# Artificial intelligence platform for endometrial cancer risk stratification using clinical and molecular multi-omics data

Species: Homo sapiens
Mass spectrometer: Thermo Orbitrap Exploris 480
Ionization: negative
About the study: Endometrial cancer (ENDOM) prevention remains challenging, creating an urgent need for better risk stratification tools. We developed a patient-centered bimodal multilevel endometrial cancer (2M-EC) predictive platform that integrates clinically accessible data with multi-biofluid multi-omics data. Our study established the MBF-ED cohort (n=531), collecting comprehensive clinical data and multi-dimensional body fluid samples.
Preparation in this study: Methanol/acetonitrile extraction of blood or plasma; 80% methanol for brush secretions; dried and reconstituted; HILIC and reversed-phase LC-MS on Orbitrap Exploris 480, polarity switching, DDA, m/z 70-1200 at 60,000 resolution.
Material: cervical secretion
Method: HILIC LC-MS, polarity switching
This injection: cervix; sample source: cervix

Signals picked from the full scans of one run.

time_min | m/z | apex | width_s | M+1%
0.18 | 76.970 | 2.5e6 | 4 | -
0.26 | 76.970 | 2.2e6 | 8 | -
0.34 | 117.929 | 3.0e6 | 4 | -
0.35 | 666.059 | 3.6e7 | 3 | 45
0.35 | 98.949 | 1.2e7 | 3 | -
0.35 | 90.010 | 1.1e7 | 3 | -
0.35 | 498.930 | 6.0e6 | 3 | -
0.35 | 180.031 | 4.3e6 | 3 | 8
0.35 | 141.021 | 3.0e6 | 3 | -
0.35 | 279.918 | 3.0e6 | 3 | -
0.35 | 367.192 | 2.6e6 | 4 | -
0.35 | 192.032 | 2.5e6 | 3 | -
0.35 | 234.894 | 2.3e6 | 3 | -
0.36 | 148.953 | 3.3e7 | 3 | -
0.36 | 341.179 | 2.2e7 | 3 | -
0.36 | 327.164 | 1.7e7 | 3 | -
0.36 | 259.010 | 1.4e7 | 3 | -
0.36 | 435.102 | 8.4e6 | 3 | -
0.36 | 94.005 | 8.0e6 | 3 | -
0.36 | 79.957 | 7.9e6 | 4 | -
0.36 | 489.278 | 5.7e6 | 5 | -
0.36 | 509.330 | 5.4e6 | 4 | -
0.36 | 500.320 | 4.8e6 | 3 | -
0.37 | 188.986 | 4.5e7 | 3 | -
0.37 | 273.044 | 2.5e7 | 3 | -
0.37 | 259.955 | 1.3e7 | 3 | -
0.37 | 93.009 | 1.1e7 | 3 | -
0.37 | 203.002 | 8.8e6 | 10 | -
0.37 | 349.242 | 8.5e6 | 3 | -
0.37 | 213.023 | 7.5e6 | 3 | -
0.37 | 218.997 | 7.4e6 | 3 | -
0.37 | 287.023 | 7.1e6 | 5 | -
0.39 | 293.179 | 8.2e8 | 3 | 15
0.39 | 337.205 | 4.2e8 | 3 | 17
0.39 | 172.991 | 2.4e8 | 3 | 7
0.39 | 187.007 | 2.0e8 | 3 | 6
0.39 | 321.211 | 3.9e7 | 3 | -
0.39 | 421.227 | 1.7e7 | 3 | 27
0.39 | 96.960 | 1.2e7 | 2 | -
0.39 | 365.237 | 1.1e7 | 3 | -
0.39 | 195.066 | 1.1e7 | 2 | -
0.39 | 93.035 | 1.1e7 | 4 | -
0.39 | 79.957 | 8.0e6 | 5 | -
0.39 | 493.372 | 6.5e6 | 4 | -
0.39 | 135.971 | 6.2e6 | 3 | -
0.39 | 203.087 | 5.4e6 | 5 | -
0.39 | 199.007 | 4.9e6 | 3 | -
0.40 | 265.148 | 1.6e9 | 3 | 13
0.40 | 465.304 | 1.3e9 | 3 | 29
0.40 | 309.174 | 7.6e8 | 3 | 15
0.40 | 353.200 | 5.0e8 | 3 | 18
0.40 | 381.232 | 2.8e8 | 3 | 22
0.40 | 473.283 | 1.7e8 | 3 | 32
0.40 | 202.079 | 1.0e8 | 5 | 15
0.40 | 229.012 | 4.6e7 | 4 | -
0.40 | 266.018 | 3.6e7 | 3 | -
0.40 | 437.309 | 2.8e7 | 3 | 29
0.40 | 489.081 | 2.5e7 | 3 | -
0.40 | 468.302 | 1.6e7 | 3 | -
0.40 | 491.078 | 1.3e7 | 3 | -
0.40 | 367.231 | 1.0e7 | 3 | -
0.40 | 245.049 | 8.9e6 | 4 | -
0.40 | 307.159 | 7.6e6 | 5 | -
0.40 | 351.185 | 5.3e6 | 3 | -
0.40 | 463.289 | 5.1e6 | 3 | -
0.40 | 409.278 | 3.6e6 | 3 | -
0.40 | 395.211 | 2.6e6 | 3 | -
0.41 | 126.905 | 3.0e8 | 3 | -
0.41 | 397.226 | 2.3e8 | 3 | 21
0.41 | 425.258 | 1.8e8 | 3 | 21
0.41 | 252.073 | 2.3e7 | 3 | -
0.41 | 380.714 | 1.9e7 | 2 | -
0.41 | 283.021 | 1.6e7 | 2 | -
0.41 | 279.127 | 1.5e7 | 3 | -
0.41 | 162.903 | 9.1e6 | 3 | -
0.41 | 323.153 | 7.0e6 | 3 | -
0.41 | 481.299 | 6.7e6 | 5 | -
0.41 | 226.735 | 3.1e6 | 5 | -
0.42 | 325.184 | 4.0e9 | 3 | 20
0.42 | 339.200 | 2.8e9 | 3 | 22
0.42 | 485.282 | 4.6e8 | 3 | 30
0.42 | 183.012 | 8.4e7 | 3 | 9
0.42 | 469.284 | 6.4e7 | 3 | 32
0.42 | 213.964 | 1.8e7 | 2 | -
0.42 | 417.210 | 1.8e7 | 2 | -
0.42 | 250.145 | 7.8e6 | 3 | -
0.43 | 311.168 | 3.9e9 | 3 | 19
0.43 | 297.153 | 1.1e9 | 3 | 19
0.43 | 212.002 | 1.2e8 | 3 | 10
0.43 | 367.158 | 9.4e7 | 3 | 21
0.43 | 441.253 | 9.3e7 | 3 | 25
0.43 | 369.174 | 4.6e7 | 2 | -
0.43 | 513.310 | 4.4e7 | 2 | -
0.43 | 323.169 | 4.3e7 | 3 | 19
0.43 | 337.185 | 3.3e7 | 3 | 25
0.43 | 353.180 | 1.8e7 | 3 | -
0.43 | 283.137 | 1.7e7 | 2 | -
0.43 | 309.154 | 1.6e7 | 3 | -
0.43 | 281.143 | 1.1e7 | 2 | -
0.43 | 269.085 | 1.1e7 | 2 | -
